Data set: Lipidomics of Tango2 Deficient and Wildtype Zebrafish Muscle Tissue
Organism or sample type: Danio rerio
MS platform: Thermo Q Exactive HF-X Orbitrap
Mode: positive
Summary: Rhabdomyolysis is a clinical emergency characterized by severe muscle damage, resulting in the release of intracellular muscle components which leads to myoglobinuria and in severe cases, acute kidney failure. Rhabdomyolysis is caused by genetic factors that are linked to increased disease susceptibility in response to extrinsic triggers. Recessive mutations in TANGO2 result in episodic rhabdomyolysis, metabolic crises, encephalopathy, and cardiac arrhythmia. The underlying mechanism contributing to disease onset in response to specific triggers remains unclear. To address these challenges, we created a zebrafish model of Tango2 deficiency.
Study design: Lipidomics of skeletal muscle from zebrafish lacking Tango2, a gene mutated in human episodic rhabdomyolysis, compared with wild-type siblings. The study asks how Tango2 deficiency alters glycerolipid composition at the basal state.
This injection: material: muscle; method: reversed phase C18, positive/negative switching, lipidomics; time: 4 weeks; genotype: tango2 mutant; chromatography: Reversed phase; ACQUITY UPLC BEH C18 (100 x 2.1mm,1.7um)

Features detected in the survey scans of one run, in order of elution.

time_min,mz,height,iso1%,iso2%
16.76,1000.930,3.6e6,76,-
16.76,953.853,3.1e6,68,24
16.76,969.826,1.3e6,82,-
16.76,954.959,1.3e6,70,-
16.76,1004.921,1.1e6,68,-
16.78,703.661,1.2e6,52,-
16.81,922.882,1.7e7,66,23
16.81,974.913,9.1e6,71,30
16.81,649.614,8.9e6,50,11
16.81,927.837,3.1e6,60,22
16.81,621.583,2.9e6,-,-
16.81,943.811,1.4e6,58,-
16.81,979.866,1.3e6,83,35
16.81,978.906,1.2e6,-,-
16.83,677.645,3.9e6,49,-
16.83,1110.189,2.6e6,89,40
16.83,1127.217,1.2e6,91,-
16.86,1026.944,1.0e6,62,-
16.93,1040.961,1.9e6,53,-
16.93,715.662,1.4e6,54,-
16.98,988.929,1.2e7,77,30
16.98,993.881,1.8e6,75,28
17.00,689.645,7.3e6,54,-
17.00,1014.945,4.7e6,74,32
17.00,662.618,2.0e6,-,-
17.02,967.873,4.2e6,68,25
17.02,717.677,1.5e6,51,-
17.02,1018.937,1.2e6,58,-
17.05,663.630,1.0e7,48,-
17.07,936.897,2.0e7,62,21
17.07,635.599,3.2e6,52,-
17.07,691.660,3.2e6,49,-
17.07,941.852,3.2e6,67,21
17.07,569.907,1.6e6,-,-
17.07,957.826,1.4e6,65,-
17.07,992.922,1.3e6,-,-
17.09,805.729,4.8e6,52,15
17.09,833.761,2.3e6,65,18
17.12,1078.997,5.0e6,76,28
17.12,565.912,2.3e6,-,-
